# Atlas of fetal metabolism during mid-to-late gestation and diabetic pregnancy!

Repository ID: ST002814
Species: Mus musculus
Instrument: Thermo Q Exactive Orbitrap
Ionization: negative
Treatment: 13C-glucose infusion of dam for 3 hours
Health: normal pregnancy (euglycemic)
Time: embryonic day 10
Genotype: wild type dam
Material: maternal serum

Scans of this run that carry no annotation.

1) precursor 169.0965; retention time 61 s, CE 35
71.0122 6
81.9517 3
86.9459 2
98.1121 2
125.0954 6
169.0964 100

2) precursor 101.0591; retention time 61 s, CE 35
51.9420 1
56.9942 100
60.9915 58
61.9867 9
73.0278 4
99.0409 5
101.0590 97

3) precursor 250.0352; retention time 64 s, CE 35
79.9557 3
137.0221 1
165.9931 1
166.0525 100
166.1065 1

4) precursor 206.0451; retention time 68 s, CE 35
79.9555 6
166.0018 2
166.0318 1
166.0525 100
166.0777 1
166.1100 2
167.0557 1

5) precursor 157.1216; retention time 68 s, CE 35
70.0076 2
113.0590 12
134.9710 4
154.1036 2
157.1217 100

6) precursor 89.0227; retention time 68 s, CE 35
60.9949 3
71.0122 4
73.0099 6
87.0074 4
89.0227 100

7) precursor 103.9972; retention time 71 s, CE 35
59.0123 5
59.9296 3
60.0075 100
95.0961 4

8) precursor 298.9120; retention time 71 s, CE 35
72.0951 3
166.0527 9
214.9126 16
232.9231 11
259.1040 7
280.9017 100
298.9126 14

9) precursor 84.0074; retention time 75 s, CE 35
54.0818 87
63.9464 100

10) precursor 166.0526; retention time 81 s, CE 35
68.9941 5
79.9557 37
80.9636 3
122.9657 1
166.0526 100

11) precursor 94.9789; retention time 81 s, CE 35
76.9683 100
94.9789 78

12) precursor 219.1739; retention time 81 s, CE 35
219.0850 1
219.1308 1
219.1740 100
219.2507 1

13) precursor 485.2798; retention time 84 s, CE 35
53.9184 1
53.9213 5
469.2484 1
485.2797 100

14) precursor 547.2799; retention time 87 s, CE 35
53.9183 1
53.9213 5
485.2798 100

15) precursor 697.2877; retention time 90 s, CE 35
60.9915 100
78.9574 3
297.1244 4
367.1663 2

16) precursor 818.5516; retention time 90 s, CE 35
71.0122 1
78.9573 16
96.9678 1
122.9835 2
124.9991 31
127.0747 2
152.9942 8
163.0148 5
168.0412 1
179.0097 5
181.0253 2
181.1217 2
182.0572 2
221.1531 4
238.0837 1
253.2160 1
255.2315 81
279.2314 100
281.2467 1
293.2473 3
363.2285 1
437.2646 1

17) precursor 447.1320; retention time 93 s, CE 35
78.9574 5
148.9992 4
158.9238 1
179.0098 1
347.0811 1
417.1221 1
447.1317 100

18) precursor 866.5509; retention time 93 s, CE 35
71.0122 2
78.9574 15
96.9678 1
99.0070 3
107.0848 2
122.9835 2
124.9992 15
133.1003 1
147.1160 1
152.9942 11
163.0150 2
168.0415 3
179.0097 3
181.0254 4
182.0573 1
224.0678 2
229.1942 1
255.2315 100
279.2314 3
283.2415 6
327.2319 6
437.2649 1

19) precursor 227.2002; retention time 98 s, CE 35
227.1003 1
227.2002 100
227.2237 1
227.2870 1

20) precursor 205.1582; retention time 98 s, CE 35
205.0770 1
205.1260 1
205.1581 100
205.1997 1
205.2279 1

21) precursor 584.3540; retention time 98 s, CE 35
78.9573 40
96.9679 6
99.0070 2
110.9837 3
111.9550 5
122.9834 2
124.9991 24
136.9992 3
151.0150 3
152.9941 70
163.0148 4
167.0099 2
171.0044 3
179.0098 5
180.0175 10
238.0835 3
283.2628 100
391.2600 1
437.2650 6
447.2841 2
463.2794 2
492.3056 3

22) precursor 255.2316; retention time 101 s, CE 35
255.1135 1
255.1430 1
255.2314 100
255.2886 1

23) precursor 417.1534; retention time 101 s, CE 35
91.0536 3
135.0222 1
135.0433 100
135.0843 2
151.0380 1

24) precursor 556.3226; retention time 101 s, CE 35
60.9915 1
78.9573 36
96.9678 6
110.9835 3
111.9550 5
122.9835 2
124.9991 24
136.9991 3
151.0149 3
152.9940 70
163.0146 4
167.0096 1
171.0047 3
179.0096 5
180.0174 11
238.0832 3
255.2314 100
363.2285 2
409.2339 7
419.2534 2
435.2485 3
464.2745 3

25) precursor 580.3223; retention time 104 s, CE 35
78.9573 34
96.9678 5
110.9836 2
111.9549 4
124.9991 17
136.9990 3
151.0149 2
152.9735 1
152.9941 84
163.0148 3
171.0046 3
179.0098 4
180.0174 8
181.0255 3
199.0356 2
221.1532 4
238.0835 3
279.2314 100
293.2474 3
433.2339 5
459.2502 2
488.2754 2

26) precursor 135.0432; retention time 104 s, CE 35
77.0108 2
91.0536 33
108.0199 7
109.9401 4
135.0433 100

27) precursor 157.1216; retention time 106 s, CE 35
157.0642 1
157.0862 1
157.1217 100
157.1440 1
157.1717 1

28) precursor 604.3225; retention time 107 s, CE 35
59.0123 3
78.9573 36
96.9678 4
110.9835 2
111.9550 3
122.9831 2
124.9991 11
136.9991 2
152.9941 100
165.0905 4
171.0046 4
179.0098 5
180.0174 4
181.0254 5
191.1062 3
199.0358 2
224.0676 2
238.0834 3
259.2416 5
303.2314 42
317.2473 3
457.2334 2

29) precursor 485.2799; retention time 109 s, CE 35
53.9184 1
53.9213 5
469.2505 1
485.2800 100

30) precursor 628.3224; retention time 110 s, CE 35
59.0123 3
78.9574 33
96.9679 5
107.0848 2
110.9838 2
111.9551 2
124.9992 9
136.9991 2
151.0750 2
152.9449 2
152.9941 100
168.0414 2
171.0047 5
179.0097 5
180.0174 3
181.0255 4
199.0359 5
224.0678 3
238.0838 2
242.0784 2
283.2415 6
327.2318 7

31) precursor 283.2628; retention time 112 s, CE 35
283.1397 1
283.1954 1
283.2627 100
283.3150 1

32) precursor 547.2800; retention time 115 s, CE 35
53.9184 1
53.9213 5
485.2801 100

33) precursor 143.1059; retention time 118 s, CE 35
65.0784 1
71.0123 1
73.0279 1
99.0436 1
99.0799 1
131.1262 1
143.1060 100

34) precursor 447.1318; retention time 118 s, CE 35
78.9574 5
120.9902 1
121.0278 75
121.0603 1
135.0434 5
137.0224 1
148.9993 4
164.9578 1
164.9946 1
165.0176 73
165.0695 1
179.0095 1
417.1231 1
447.1319 100

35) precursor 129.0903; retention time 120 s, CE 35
57.0329 3
59.0123 4
68.9941 3
69.0331 3
73.0278 3
75.0071 5
85.0409 2
85.0642 100
85.0845 2
86.0675 4
87.0434 8
88.0388 2
99.0069 4
110.8917 2
113.0585 3
124.9280 2

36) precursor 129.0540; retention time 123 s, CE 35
58.9922 26
68.9939 20
129.0540 100

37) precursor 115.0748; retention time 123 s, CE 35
68.9941 2
71.0123 2
115.0748 100

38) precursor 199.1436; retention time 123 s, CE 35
119.0483 6
128.9951 2
139.1111 1
163.1228 1
181.0629 1
181.1329 100
181.1659 1
181.1954 1
182.1363 4
199.1446 3

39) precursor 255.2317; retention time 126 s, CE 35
255.1302 1
255.2315 100
255.3473 1

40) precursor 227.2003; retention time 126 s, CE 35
209.1648 3
227.2002 100

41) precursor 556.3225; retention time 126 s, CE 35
60.9915 1
78.9574 38
96.9679 6
110.9837 4
111.9550 5
122.9834 2
124.9991 23
136.9991 3
151.0149 3
152.9941 67
163.0148 4
167.0099 2
171.0046 3
179.0098 4
180.0175 11
238.0835 3
255.2316 100
363.2287 1
409.2342 7
419.2546 2
435.2494 3
464.2759 4

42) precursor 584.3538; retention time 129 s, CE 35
60.9915 1
78.9574 39
96.9679 6
110.9837 4
111.9550 5
122.9835 2
124.9991 24
136.9992 3
151.0151 2
152.9733 1
152.9941 68
163.0148 4
167.0099 2
171.0045 3
179.0098 4
180.0175 9
238.0835 3
283.2628 100
391.2609 2
437.2647 5
463.2806 3
492.3071 4

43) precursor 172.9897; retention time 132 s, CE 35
79.9557 14
93.0094 2
93.0329 100
93.0598 1
94.0362 4
154.9456 1
172.9897 62

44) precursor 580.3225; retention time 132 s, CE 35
60.9915 1
78.9573 35
96.9678 5
110.9835 3
111.9549 4
122.9835 2
124.9991 18
136.9991 2
151.0149 2
152.9941 89
163.0148 3
171.0047 3
179.0097 4
180.0175 6
181.0256 3
221.1530 4
238.0836 3
279.2314 100
293.2472 3
433.2342 5
459.2481 2
488.2766 2

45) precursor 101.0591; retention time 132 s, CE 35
56.9942 17
57.0330 1
60.9915 9
68.9807 1
69.9940 1
73.0279 1
101.0590 100

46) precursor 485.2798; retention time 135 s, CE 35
53.9185 1
53.9214 5
469.2501 1
485.2799 100

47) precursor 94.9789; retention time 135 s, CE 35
76.9684 100
77.9678 1
94.9789 76

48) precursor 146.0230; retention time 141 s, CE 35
61.9323 38
85.0281 53
85.8881 33
87.0072 100
87.0432 75
114.9754 42

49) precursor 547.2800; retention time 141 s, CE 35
53.9184 1
53.9213 5
485.1645 1
485.2799 100

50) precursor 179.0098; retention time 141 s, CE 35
78.9574 21
79.9555 1
98.9893 2
135.0629 2
148.9465 1
148.9751 1
148.9992 100
149.0451 1
150.0024 2
179.0100 11

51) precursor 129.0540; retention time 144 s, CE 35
59.0123 100
60.0157 2
73.0280 3
73.9583 2
85.0277 2
85.0642 67
86.0675 2
87.0433 6
99.0070 16
117.9971 2

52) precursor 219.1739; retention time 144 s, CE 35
219.0783 1
219.1021 1
219.1180 1
219.1382 1
219.1740 100
219.2195 1
219.2583 1

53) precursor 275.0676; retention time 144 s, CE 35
62.9625 100
71.0122 2
72.9632 1
73.0278 2
78.9571 2
79.9557 2
80.9730 22
87.0072 2
93.0329 70
151.0149 56
158.8111 2
181.0255 13
275.0677 36

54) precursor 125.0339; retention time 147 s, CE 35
55.8810 1
58.1918 1
62.3272 1
69.4301 2
69.4383 1
81.0329 4
81.6146 2
118.6315 2
125.0338 100

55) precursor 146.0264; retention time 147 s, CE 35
57.0324 25
72.9916 40
85.0276 54
87.0073 76
87.0436 100
119.0484 47
120.0439 50
129.0182 32

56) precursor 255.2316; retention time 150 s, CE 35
255.1110 1
255.1739 1
255.2314 100
255.2770 1
255.2845 1

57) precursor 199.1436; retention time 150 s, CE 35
58.9923 2
68.9941 3
119.0487 2
128.9951 9
139.1111 1
146.9860 1
163.1229 2
181.0694 1
181.1069 1
181.1329 100
181.1662 1
182.1363 4
199.1440 3

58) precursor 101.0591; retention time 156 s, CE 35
56.9943 27
57.0330 1
60.9916 15
73.0278 1
99.0410 1
101.0591 100

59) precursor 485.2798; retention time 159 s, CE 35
53.9183 1
53.9213 5
485.2798 100

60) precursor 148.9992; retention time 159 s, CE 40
62.9626 1
78.9367 1
78.9574 85
79.9557 1
96.9680 3
148.9992 100
